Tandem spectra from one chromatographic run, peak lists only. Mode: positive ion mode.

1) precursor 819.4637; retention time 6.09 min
mass,abundance
133.0990,87
271.1308,84
275.1233,82
367.2308,95
389.2269,84
391.2396,87
392.2507,86
397.2360,134
401.2305,92
411.2157,106
412.2170,116
413.2296,999
414.2323,260
415.2430,223
416.2515,149
417.2452,79
419.2746,79
425.2303,344
425.2971,98
426.2296,150
427.2354,78
429.2251,394
429.2599,347
430.2270,97
431.2412,164
441.2198,143
441.2602,117
442.2361,81
443.2395,78
443.2534,85
447.1895,121
449.2791,113
451.2065,141
451.2852,133
456.2420,100
457.2554,115

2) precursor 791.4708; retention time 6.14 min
mass,abundance
157.0825,79
187.1474,89
201.1258,79
383.2209,163
385.2378,106
389.2283,244
391.2449,140
395.2172,252
396.2193,186
397.2322,203
398.2352,141
399.2455,105
401.2314,160
402.2297,163
403.2432,132
404.2423,96
411.2104,123
412.2177,119
413.2289,999
414.2331,383
415.2439,318
416.2462,81
417.2246,80
417.2645,98
418.2656,81
419.2413,112
419.2733,102
421.2588,74
425.2303,545
426.2268,119
429.2220,201
429.2582,182
430.2277,78
431.2365,75
441.2621,106
457.2547,72

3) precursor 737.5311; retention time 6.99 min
mass,abundance
227.1425,21
298.1447,22
299.1645,85
325.1794,30
349.2690,23
350.2753,24
353.2476,50
365.2090,34
366.2094,22
368.2289,34
369.2262,39
371.2558,999
372.2579,301
373.2596,46
375.2517,58
387.1920,103
387.2457,65
388.2498,31
389.2054,74
389.2668,769
390.2698,161
390.3163,24
391.2690,37
393.2368,148
394.2400,29
395.2516,22
397.2346,39
407.2189,74

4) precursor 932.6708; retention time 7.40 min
mass,abundance
104.1063,77
473.3033,109
474.3049,40
476.2972,22
510.3865,23
532.3731,999
532.4602,29
533.3774,271
534.3777,77
929.4977,21

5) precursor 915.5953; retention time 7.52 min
mass,abundance
118.0838,40
125.1286,33
147.0773,33
153.1635,35
204.8616,37
297.2548,35
325.1186,35
338.2889,33
393.2274,35
399.2848,50
411.3260,37
417.2986,38
425.3062,58
430.3010,58
439.3349,37
442.7665,39
447.2786,35
464.3320,71
465.2966,67
465.3464,99
469.2932,999
470.2954,459
470.3814,38
471.3020,105
473.2752,43
485.3136,37
487.3065,97
488.2972,50
510.3360,47
517.3890,42
521.2848,44
523.3040,39
525.2180,39
525.3222,54
525.3958,40
541.3073,44

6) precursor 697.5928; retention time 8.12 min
mass,abundance
105.1195,85
119.0839,81
137.0610,111
153.1659,85
161.0564,79
173.1341,75
175.1119,186
190.1252,98
194.0484,75
221.0779,81
230.0971,81
232.0641,77
235.0536,82
271.1232,93
287.1696,130
289.1200,77
293.1698,111
293.2022,85
309.1858,91
321.2447,84
323.1143,80
323.2144,90
333.2040,77
339.2874,999
340.2912,388
340.3430,75
379.2730,193
381.2949,786
382.2955,182
402.2491,128
409.2924,91
442.2812,85
533.3444,86
537.2675,85
581.3415,75
695.4556,120

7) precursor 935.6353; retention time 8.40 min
mass,abundance
155.0314,130
175.1093,117
185.0963,96
198.8601,119
244.0959,108
252.1018,99
272.9099,123
283.0211,202
291.2296,99
309.1228,97
310.8588,132
375.3026,105
380.3076,96
433.2064,159
439.2680,94
451.3149,96
456.3196,103
465.2726,96
475.3124,96
477.3124,128
479.1252,128
479.3137,999
480.3161,325
482.3635,97
483.3221,110
497.3304,139
502.3078,103
509.3626,135
510.3322,132
515.1619,99
526.4531,115
543.3713,130
546.2619,103
573.2317,112
634.3067,99
817.5814,123

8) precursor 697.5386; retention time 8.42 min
mass,abundance
95.0847,83
121.0399,89
125.0596,67
133.1103,74
151.0941,67
163.0835,75
167.0317,65
179.0879,67
179.1518,68
189.0988,74
193.1246,69
201.1654,72
209.1084,68
212.1087,65
215.1507,72
265.1599,74
308.1555,90
311.1743,77
331.2584,73
337.1034,192
343.1469,69
349.2729,999
350.2760,300
351.2786,113
354.1555,73
369.3116,77
381.2953,89
403.1772,74
420.2716,66
454.3268,69
465.3156,65
495.3951,69
579.3829,65
662.2638,66
694.4411,108
695.4867,90

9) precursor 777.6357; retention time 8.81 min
mass,abundance
112.9056,26
119.0426,23
175.1430,29
184.0790,27
279.0953,24
285.1486,24
335.1855,33
337.9414,23
345.0716,23
349.2677,43
350.2792,34
351.2845,23
359.1708,23
364.9314,24
365.3033,999
366.3054,318
366.9506,24
367.3179,768
367.3788,26
368.3227,132
369.3177,37
377.3101,24
385.1985,23
385.2751,23
386.3371,41
389.2666,23
401.2369,29
433.2730,36
434.2678,35
437.3207,142
438.1770,24
438.3237,33
439.3125,29
541.3435,23
559.2540,24
702.4868,23

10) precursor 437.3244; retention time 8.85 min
mass,abundance
92.0544,100
97.0664,104
97.1134,128
111.0777,130
112.9961,267
125.0887,128
129.0684,150
136.9983,119
137.0635,163
157.0081,98
162.1356,139
168.9746,106
169.0237,111
177.1170,150
184.0298,98
187.2284,132
189.0060,126
195.1078,115
205.1179,104
209.7646,132
214.2479,113
221.0101,102
225.1101,148
241.0899,130
242.2810,113
243.2863,104
257.8026,130
269.2153,119
286.1233,115
298.2325,109
353.1839,124
365.3117,109
395.3423,137
416.7382,143
435.2158,130
437.3246,999

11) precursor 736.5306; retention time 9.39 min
mass,abundance
111.0776,114
113.0578,114
121.1055,103
138.0682,97
140.9255,91
153.0897,92
221.1133,138
256.8202,109
257.1612,89
267.0927,98
285.1454,136
301.9168,111
306.8588,122
309.8188,108
313.2636,92
313.7711,95
323.2466,92
335.1046,88
349.2732,124
350.2831,88
360.8269,145
362.8261,133
364.8222,308
371.2598,186
377.3048,150
383.1064,105
393.2825,97
420.2065,92
422.7735,92
438.2896,91
568.3987,109
715.5715,89
719.4981,124
733.4744,91
734.4761,91
736.5338,999

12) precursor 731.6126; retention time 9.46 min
mass,abundance
88.9324,92
99.0446,92
123.0427,106
161.0969,97
171.1157,100
234.1221,100
254.8206,191
274.1299,108
302.8687,162
304.8701,226
305.0440,100
317.1772,103
337.1055,99
341.8265,91
349.2782,111
349.9597,91
350.2856,106
357.8690,274
359.8693,194
361.8094,91
362.0023,117
362.8246,145
364.3093,105
365.3040,92
377.3025,999
378.3095,188
393.3014,92
425.3855,111
441.0075,94
444.6551,102
471.2565,99
477.3129,119
484.3481,109
517.4027,91
519.3624,122
615.3712,100

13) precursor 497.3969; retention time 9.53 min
mass,abundance
105.0707,181
109.0650,107
109.1003,138
117.0923,103
119.0492,129
132.0803,105
133.1035,105
163.0734,100
178.0892,129
183.0629,92
187.1494,152
189.1262,100
199.0967,98
205.0865,94
215.1799,136
216.0614,96
220.1479,94
230.1696,98
252.2283,127
254.1451,94
262.9893,107
263.0506,127
273.1664,103
307.1097,139
338.1062,94
342.3117,105
368.8039,116
371.1630,105
380.3104,101
426.1975,112
442.2397,94
458.3228,121
482.3115,109
495.3865,121
495.4308,100
497.3946,999

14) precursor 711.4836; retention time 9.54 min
mass,abundance
99.0862,167
127.1491,189
135.1055,179
141.1144,175
168.1409,184
189.1330,170
199.1154,167
205.0808,172
218.1439,167
219.0965,217
219.1198,241
222.2233,215
234.2188,198
235.0446,175
235.2254,220
299.1992,186
307.1498,227
307.8068,177
331.2622,239
335.1829,999
336.1903,205
339.2915,385
341.0000,182
349.2763,394
367.2213,191
367.3204,167
371.2471,275
388.2543,220
389.2657,301
405.3010,175
500.4832,179
571.4344,191
655.4642,175
708.4553,229
709.4570,198
711.4786,239

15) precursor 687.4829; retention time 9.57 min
mass,abundance
105.0727,224
107.0914,224
113.0663,272
123.0383,218
159.1173,253
184.0244,186
190.0322,205
215.1799,218
219.0992,183
230.1485,205
267.2065,195
276.2039,183
293.2415,243
311.2574,215
313.2759,407
317.1713,218
317.3023,205
318.1704,183
331.1283,186
335.1920,279
346.2708,340
350.2126,189
364.3358,195
375.2567,253
378.2122,186
378.2928,189
388.2512,208
389.2646,259
397.2217,186
403.2067,189
447.2955,202
455.2452,301
505.3735,186
570.4547,304
629.4801,189
687.4780,999

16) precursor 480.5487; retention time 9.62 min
mass,abundance
85.0996,170
107.0524,150
107.0832,129
125.0953,115
131.0828,137
137.0704,146
145.0999,140
149.0608,220
159.0872,115
161.0943,133
163.1140,133
173.1342,152
175.0752,121
175.1120,117
177.0508,131
177.0882,215
178.0945,123
195.0966,133
222.1670,137
225.1696,125
227.1427,123
237.2317,119
238.9340,148
249.1941,127
272.2373,158
277.2191,119
291.2128,117
305.2419,135
307.3118,117
329.2248,137
337.1001,131
418.3099,123
427.3145,140
445.3642,168
446.3738,154
480.5486,999

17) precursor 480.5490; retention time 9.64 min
mass,abundance
67.0475,172
109.9679,148
114.0917,100
115.0385,110
121.0968,108
124.0857,122
135.0785,134
138.0634,106
138.8987,102
139.0759,128
144.0803,126
145.1071,130
153.0971,154
157.0969,154
161.0918,124
174.8228,144
177.0858,104
179.0706,122
184.8856,138
201.1260,142
217.1234,116
225.1070,110
228.2435,124
256.2646,116
270.3108,128
272.2340,116
287.1967,124
324.3377,114
326.3420,100
391.3051,106
403.3544,116
417.3672,108
435.3856,180
475.7505,106
477.3127,100
480.5452,999

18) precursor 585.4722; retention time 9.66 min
mass,abundance
100.1098,207
105.0767,224
107.0503,190
111.0440,217
123.1088,268
137.0983,224
143.0645,207
146.0665,190
147.1134,393
149.0559,183
151.1088,217
159.1198,196
165.0721,210
183.0656,200
187.1129,250
189.1590,234
197.1315,200
199.0774,244
209.0912,220
210.0956,190
212.1492,207
217.1907,200
245.1531,200
275.2018,203
281.3049,264
282.1891,240
287.1596,261
288.1981,193
309.1893,247
434.3160,210
441.2202,234
455.3613,186
509.3000,240
549.4446,186
583.4957,227
585.4739,999

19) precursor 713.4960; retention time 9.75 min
mass,abundance
121.1012,177
162.1002,155
171.1132,142
181.0863,140
219.1020,246
220.1150,160
221.1151,999
222.1165,233
227.9674,140
233.1438,142
239.1268,151
259.1319,228
264.2643,204
335.1791,255
339.2892,259
340.3040,142
346.9579,140
347.2263,204
367.3168,215
369.2356,140
372.2517,160
385.2654,146
389.2679,986
390.2706,228
405.2212,261
415.2848,146
430.3445,177
485.3622,142
487.3716,151
490.3119,175
515.3729,379
535.3807,153
573.4458,160
574.4586,177
575.4971,171
615.4277,144

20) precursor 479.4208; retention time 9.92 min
mass,abundance
45.0016,368
73.9693,390
82.9439,503
86.0927,315
97.1015,323
104.0521,398
115.0533,496
119.0860,436
121.0616,511
128.0674,466
129.0717,526
137.1004,556
143.0847,999
148.1228,473
157.1011,368
161.0916,330
175.1085,819
177.0902,346
185.0947,398
198.0814,338
212.1606,346
221.0422,406
226.1189,413
228.2292,894
228.2642,511
229.2347,473
256.2607,676
257.2885,376
307.1511,428
323.1534,368
359.9924,466
421.2009,473
435.0533,346
440.4058,406
471.7348,315
476.4309,406

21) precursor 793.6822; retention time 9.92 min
mass,abundance
83.0852,55
97.0662,51
99.1157,47
109.0641,72
145.0997,51
149.1373,41
184.0705,68
186.1172,52
201.1342,101
217.1993,46
233.1707,45
243.0379,47
254.8265,45
265.2180,47
269.1659,42
315.3548,42
335.1806,68
379.3258,46
390.2672,48
397.1974,42
397.3447,999
397.4391,45
398.3493,408
413.1215,45
413.2266,51
415.0308,49
415.3062,42
500.6070,42
590.4493,42
608.5889,45
623.4566,65
646.4897,55
698.8820,45
712.3468,47
747.5215,55
761.5544,47

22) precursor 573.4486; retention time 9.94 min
mass,abundance
81.0753,85
104.0055,62
119.0470,60
135.1107,62
139.0908,57
140.9066,63
147.0850,61
155.1775,66
177.0903,54
179.0506,51
200.0307,69
206.1523,80
209.0767,57
227.0855,52
227.1334,50
228.1111,54
230.0909,66
257.1165,53
277.2155,62
298.1738,62
321.2446,52
405.2366,66
427.0182,69
443.3481,118
444.3535,232
445.3619,76
458.3437,55
460.9519,64
473.3814,52
475.3773,53
543.5009,52
552.2108,54
555.4183,54
571.4289,302
571.5479,61
573.4482,999

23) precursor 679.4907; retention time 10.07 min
mass,abundance
137.0937,124
142.0724,136
147.0122,147
167.1037,136
168.9693,122
213.1581,124
256.0436,131
269.1532,145
281.1283,152
288.2656,124
291.1415,184
297.2857,157
298.0196,124
304.7905,198
307.1550,138
313.2644,122
315.2871,168
331.2283,228
347.2169,122
347.2503,134
350.2735,145
432.7185,129
458.3611,163
465.3629,154
503.1549,120
503.5385,138
533.9738,117
549.3422,152
597.3533,127
605.3672,131
621.4493,131
637.1790,145
663.4532,127
663.4905,120
677.4813,219
679.4901,999

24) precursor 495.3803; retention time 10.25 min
mass,abundance
85.0985,84
97.0956,75
121.1010,71
125.0951,75
142.8980,58
145.0998,78
158.9392,70
181.0832,70
193.1604,102
223.1159,79
233.0767,56
239.1489,74
243.2804,90
248.8582,63
253.8787,58
270.3192,74
309.1542,75
310.3437,62
319.1850,66
323.1357,79
324.0260,54
326.3596,56
359.2688,78
364.1950,86
371.1895,59
383.2191,75
399.2166,79
440.4561,59
441.2449,95
450.2976,59
452.3077,80
459.2080,95
468.2099,62
493.2270,56
493.3463,83
495.3768,999

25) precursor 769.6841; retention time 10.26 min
mass,abundance
96.9292,35
97.0639,66
109.0616,65
113.0218,35
123.1180,32
129.9210,32
134.1005,33
172.2250,36
203.8981,33
205.1831,37
219.1725,40
221.1132,46
228.1081,34
239.1212,35
314.1090,36
335.1820,57
363.2135,109
367.3266,38
368.3393,32
373.2604,32
377.3118,38
380.2247,33
385.3456,999
385.4755,35
386.3505,406
387.3514,78
388.8667,37
392.2491,32
417.2922,77
418.3025,37
432.7016,45
492.6574,40
496.3421,32
544.6044,35
601.4261,34
610.5523,55

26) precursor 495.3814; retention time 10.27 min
mass,abundance
83.0564,100
85.0998,98
108.0791,83
109.0693,75
109.1004,107
133.0967,85
137.0887,82
149.0560,80
152.0046,110
156.0978,77
190.0871,83
191.1794,75
193.0889,85
233.2349,77
238.1512,83
239.1216,95
242.2792,88
242.2915,75
247.1337,100
253.0436,120
269.3001,77
270.3117,158
271.1378,110
286.0661,110
307.1203,110
308.1523,80
359.0320,98
375.2068,75
376.3282,88
383.2274,75
430.2331,85
437.1837,82
490.1798,82
491.8448,78
492.5989,93
495.3827,999

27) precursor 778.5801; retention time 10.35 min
mass,abundance
78.8799,59
113.0113,68
115.9635,86
138.9831,69
158.9669,70
164.0827,71
190.0979,61
205.1405,61
221.1193,62
231.1930,80
254.0531,64
254.8226,127
258.8165,80
336.2336,80
360.2154,82
372.7368,82
381.3111,60
398.2405,66
403.2852,137
430.6988,139
432.6907,104
488.6612,123
515.3608,64
550.6055,62
571.2966,66
599.4554,61
601.4656,60
606.5562,91
612.4895,62
647.4158,61
654.4755,61
657.4872,80
662.4942,70
674.4486,60
720.5394,71
778.5860,999

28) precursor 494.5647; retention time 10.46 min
mass,abundance
85.0996,47
116.8880,46
149.1384,63
167.1396,47
169.0184,88
169.0416,66
173.1342,65
196.8609,59
200.8526,64
204.0665,56
206.0983,95
240.2324,70
242.2805,91
270.1356,47
270.3138,192
271.3196,56
275.1575,51
278.1630,55
308.2986,72
309.3362,52
317.6918,81
327.1576,84
327.7655,66
327.8807,52
373.0802,68
381.1519,50
395.3182,49
446.3583,82
452.2869,47
454.2082,47
464.2100,47
464.4541,47
469.4326,51
491.3286,55
491.9016,49
494.5660,999

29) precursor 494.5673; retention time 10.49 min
mass,abundance
101.0689,118
156.9559,97
157.1053,110
172.9174,122
200.8585,85
226.0387,74
230.0824,105
241.0437,70
242.2783,118
243.2802,83
253.0405,134
255.0493,99
258.8155,72
270.3125,77
283.1487,83
293.2077,101
308.1106,70
309.3331,85
315.1216,110
325.3197,64
328.1151,70
344.7880,112
346.8729,70
353.3560,74
357.7339,105
365.2018,91
378.9938,81
423.3301,85
442.2234,91
455.3619,124
461.4437,93
463.2603,85
474.4079,118
476.3539,68
484.6985,120
494.5683,999

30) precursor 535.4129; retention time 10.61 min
mass,abundance
81.0630,28
82.0647,33
94.0646,81
105.0666,31
108.0957,32
119.0891,38
121.1037,29
122.0942,28
123.0803,31
133.0967,40
134.1031,30
135.1179,33
140.1692,45
149.1337,36
150.1039,28
171.1184,30
182.2275,36
185.1345,29
219.2092,43
233.2319,34
245.2291,64
250.2528,89
251.1625,34
251.2623,28
256.2646,85
257.2709,29
261.2934,30
262.2528,999
263.2558,276
277.1862,36
280.2640,244
281.2687,59
282.2750,82
421.2140,34
518.4987,55
535.4138,442

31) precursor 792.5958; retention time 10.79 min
mass,abundance
109.0775,118
115.0748,133
138.1057,138
147.1208,140
149.1021,154
165.0890,138
166.1569,179
198.8631,133
205.1037,124
213.1118,133
217.1001,149
225.1101,147
227.2416,140
283.8782,167
301.1231,120
309.1302,124
341.0772,122
347.1838,149
372.7451,127
438.2193,122
473.9012,127
481.2863,127
495.2850,145
500.8526,120
544.6191,140
550.5975,145
559.4772,154
588.8478,154
603.4547,127
604.5571,176
616.2889,124
633.5883,145
672.4939,158
777.5529,124
780.9045,124
792.5941,999

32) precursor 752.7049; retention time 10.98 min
mass,abundance
115.1107,121
254.8227,206
256.8174,348
258.8190,201
291.3443,151
328.7516,123
349.2414,182
352.9661,131
372.7400,250
373.2085,208
374.7358,214
376.7278,129
378.2420,127
378.7512,176
381.0811,140
395.3252,140
406.1527,172
427.7497,165
428.6974,327
429.7287,187
430.6959,573
431.3199,170
432.6938,999
434.6931,380
436.6844,293
482.7612,144
483.6984,354
484.7281,191
485.6887,435
486.6576,450
487.6926,146
488.6584,640
490.6515,316
538.7052,123
637.4692,170
638.4788,320

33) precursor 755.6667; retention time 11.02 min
mass,abundance
117.9650,97
221.1159,148
231.0933,96
254.8223,307
256.8197,158
272.9626,101
280.1725,94
316.7713,153
339.9288,119
349.2074,118
352.2018,96
372.7446,230
374.7343,212
376.7254,106
376.8139,94
386.7179,104
399.9084,104
428.7149,118
430.6989,287
431.3135,97
432.6894,447
434.6891,408
436.6760,129
485.6984,129
485.8189,144
487.6933,151
488.6551,999
490.6530,418
494.6676,104
539.6594,94
541.6465,134
543.6635,97
544.6177,144
546.6138,249
548.6133,112
637.4832,220

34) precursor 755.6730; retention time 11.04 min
mass,abundance
133.0875,105
165.0876,116
209.0685,114
215.1364,107
216.9508,99
221.1432,103
254.8222,135
258.8225,189
270.9599,129
351.1882,101
370.7476,154
372.7365,182
374.7353,148
376.7333,193
378.2318,109
378.3284,120
385.7620,120
401.3212,114
403.1751,116
428.6982,180
429.7321,141
430.6997,482
432.3386,135
432.6928,605
434.6890,516
436.6873,165
436.7517,109
438.6750,103
486.6555,172
487.6911,152
488.6555,999
490.6588,472
492.6501,249
527.2158,114
541.6661,150
546.6090,159

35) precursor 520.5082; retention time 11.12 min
mass,abundance
93.0678,818
138.9079,465
145.0973,477
151.0109,999
163.1544,579
167.0367,636
172.0085,568
177.0902,590
191.1103,590
198.8571,601
203.0615,601
207.1353,806
214.0933,465
233.0311,545
254.8297,601
256.8200,443
258.8226,726
262.2513,579
265.2701,534
279.1450,556
279.2047,477
287.1593,522
287.9852,693
290.0297,488
326.9020,511
329.1522,590
333.1675,545
349.1935,636
394.2711,443
403.2261,511
464.2138,590
474.3072,488
495.3681,579
502.5079,500
517.3657,715
520.5083,636

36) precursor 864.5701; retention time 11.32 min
mass,abundance
176.0628,53
183.2080,56
197.0728,63
200.8581,60
203.1126,54
207.1268,52
254.8199,52
256.8180,106
343.6772,61
352.1718,52
360.8418,57
378.7262,63
403.0866,72
432.2098,63
432.6882,54
445.2878,74
543.4824,59
546.6147,60
552.6174,53
591.4712,68
666.5061,62
685.5254,60
690.0975,59
707.5010,78
736.6809,61
776.6099,55
801.5582,53
804.8539,55
805.2543,61
806.6076,999
807.6132,489
808.4931,68
808.6153,144
809.6276,113
828.6109,59
862.6777,72

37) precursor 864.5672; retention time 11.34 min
mass,abundance
140.9043,57
146.8291,57
153.0922,65
250.0106,71
281.2049,87
301.1988,62
332.3665,84
343.8027,55
351.1282,55
353.9013,64
372.2552,81
377.2240,69
428.7027,73
428.9926,66
430.7235,81
437.1959,61
484.6979,63
493.2915,57
528.6540,76
530.6257,58
534.6031,58
538.7385,62
546.6116,76
559.1416,55
686.4421,69
739.5652,56
744.9865,60
806.6081,999
806.7652,69
806.8858,58
807.6149,501
808.6194,232
808.6881,89
809.6335,77
819.9708,60
864.5752,85

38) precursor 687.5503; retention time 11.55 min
mass,abundance
115.0746,100
121.1032,123
127.0906,117
136.0852,133
168.0685,125
177.1246,102
180.1001,113
203.7617,125
221.1102,111
222.0778,106
225.1067,131
233.0219,115
254.8261,111
258.8324,141
271.9713,123
283.8542,107
291.2022,135
311.2932,129
312.2620,107
313.1513,129
339.2898,679
340.1960,110
340.2914,295
341.2932,162
357.0866,113
360.0287,150
367.1789,102
371.2562,999
372.2563,194
374.2633,123
429.2926,113
524.4977,107
541.7872,110
685.4432,481
685.4923,125
687.5553,276

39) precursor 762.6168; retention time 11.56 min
mass,abundance
101.0680,260
102.0704,154
125.0928,172
138.9102,158
196.8620,234
254.8240,248
256.2914,154
256.8212,469
258.8181,186
281.1512,147
370.7450,248
372.7417,386
374.7299,191
387.9028,138
409.3081,156
428.7033,363
430.1085,142
430.6980,466
432.6907,466
434.6923,179
436.6800,188
443.7075,186
477.7247,147
486.6601,287
488.6526,491
490.6555,590
490.7142,163
544.6196,214
546.6149,498
548.6086,999
550.6076,241
552.6036,181
602.5729,262
604.5710,175
606.5601,140
608.5888,138

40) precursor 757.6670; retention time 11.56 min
mass,abundance
173.0294,165
195.0630,167
213.1491,173
253.1031,185
254.8238,546
256.8211,600
258.8122,191
277.2716,176
285.9378,176
313.1443,156
314.7804,243
332.7648,176
372.7358,433
374.7378,326
376.7318,448
378.7215,159
379.1709,173
417.2895,182
428.6999,427
430.7047,531
430.7560,170
432.6945,733
434.6902,615
436.6862,416
487.6904,364
488.6519,999
490.6513,947
493.4189,176
544.6130,511
544.6597,217
546.6063,511
548.6180,309
611.6527,202
639.4781,176
640.5444,173
755.4667,159

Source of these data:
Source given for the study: Porites
Acquired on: maXis
Study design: Metabolomics of coral and algal interface samples, with Porites coral listed as the organism. Blanks and pooled QC runs are included.
Method: maXis QTOF
Title: Coral Interface Metabolomics
